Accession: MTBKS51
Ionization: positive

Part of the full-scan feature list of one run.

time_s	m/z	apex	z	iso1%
1004	448.389	1.7e2	-	-
1004	629.584	1.4e2	-	-
1004	514.538	9.7e1	-	-
1004	382.341	8.8e1	-	-
1004	355.303	8.0e1	-	-
1004	428.427	7.9e1	-	-
1004	444.365	7.7e1	-	-
1004	430.342	5.9e1	-	-
1004	660.494	5.8e1	-	-
1004	795.560	4.6e1	-	-
1004	557.463	1.8e2	-	-
1004	631.601	1.8e2	-	-
1004	445.335	1.6e2	-	-
1004	513.424	1.5e2	-	-
1004	692.693	1.2e2	-	-
1004	697.633	8.7e1	-	-
1004	354.297	8.1e1	-	-
1004	772.611	6.7e1	-	-
1004	571.607	5.9e1	-	-
1005	542.454	2.0e2	-	-
1005	746.581	9.5e1	-	-
1005	383.336	8.1e1	-	-
1005	414.411	6.4e1	-	-
1005	710.660	8.2e1	-	-
1006	655.577	1.3e2	-	-
1006	665.678	1.1e2	-	-
1006	700.679	1.0e2	-	-
1006	671.635	9.6e1	-	-
1006	598.532	2.0e2	-	-
1006	716.696	9.0e1	-	-
1006	724.670	7.6e1	-	-
1006	485.502	7.2e1	-	-
1006	384.357	7.1e1	-	-
1006	733.551	5.6e1	-	-
1006	717.709	5.5e1	-	-
1007	498.401	1.7e2	-	-
1007	555.464	1.3e2	-	-
1007	716.559	9.8e1	-	-
1007	689.669	9.4e1	-	-
1007	638.542	8.5e1	-	-
1007	431.341	7.1e1	-	-
1007	398.381	6.7e1	-	-
1007	704.550	6.3e1	-	-
1007	752.697	4.1e1	-	-
1007	453.414	1.7e2	-	-
1007	661.638	1.5e2	-	-
1007	651.659	1.3e2	-	-
1007	611.189	1.1e2	-	-
1007	412.392	1.0e2	-	-
1007	500.524	9.1e1	-	-
1007	730.722	7.4e1	-	-
1007	690.537	6.2e1	-	-
1007	688.540	5.2e1	-	-
1008	447.372	2.0e2	-	-
1008	601.539	1.6e2	-	-
1008	703.543	7.8e1	-	-
1008	273.174	7.1e1	-	-
1008	471.475	6.4e1	-	-
1008	730.579	5.4e1	-	-
1008	472.496	4.8e1	-	-
1008	501.418	1.9e2	-	-
1008	515.430	1.8e2	-	-
1008	488.417	1.7e2	-	-
1008	712.641	1.5e2	-	-
1008	514.536	1.2e2	-	-
1008	499.505	1.0e2	-	-
1008	717.566	8.2e1	-	-
1008	663.474	8.1e1	-	-
1008	432.367	8.0e1	-	-
1009	666.689	1.2e2	-	-
1009	335.285	1.1e2	-	-
1009	597.494	8.2e1	-	-
1009	693.702	6.6e1	-	-
1009	789.600	6.0e1	-	-
1009	599.538	1.8e2	-	-
1009	678.687	1.5e2	-	-
1009	500.423	1.4e2	-	-
1009	700.667	1.3e2	-	-
1009	850.246	1.1e2	1	84
1009	429.320	8.4e1	-	-
1009	383.342	7.5e1	-	-
1009	714.564	6.8e1	-	-
1010	513.417	1.4e2	-	-
1010	413.284	1.3e2	-	-
1010	495.358	1.3e2	-	-
1010	357.271	1.2e2	-	-
1010	710.643	1.1e2	-	-
1010	696.656	1.1e2	-	-
1010	744.580	8.6e1	-	-
1010	409.362	8.4e1	-	-
1010	653.677	8.0e1	-	-
1010	485.494	7.7e1	-	-
1010	363.300	5.5e1	-	-
1010	437.383	1.8e2	-	-
1010	455.432	1.3e2	-	-
1010	666.677	1.3e2	-	-
1010	675.663	1.3e2	-	-
1010	457.360	1.1e2	-	-
1010	612.646	8.9e1	-	-
1010	691.691	8.0e1	-	-
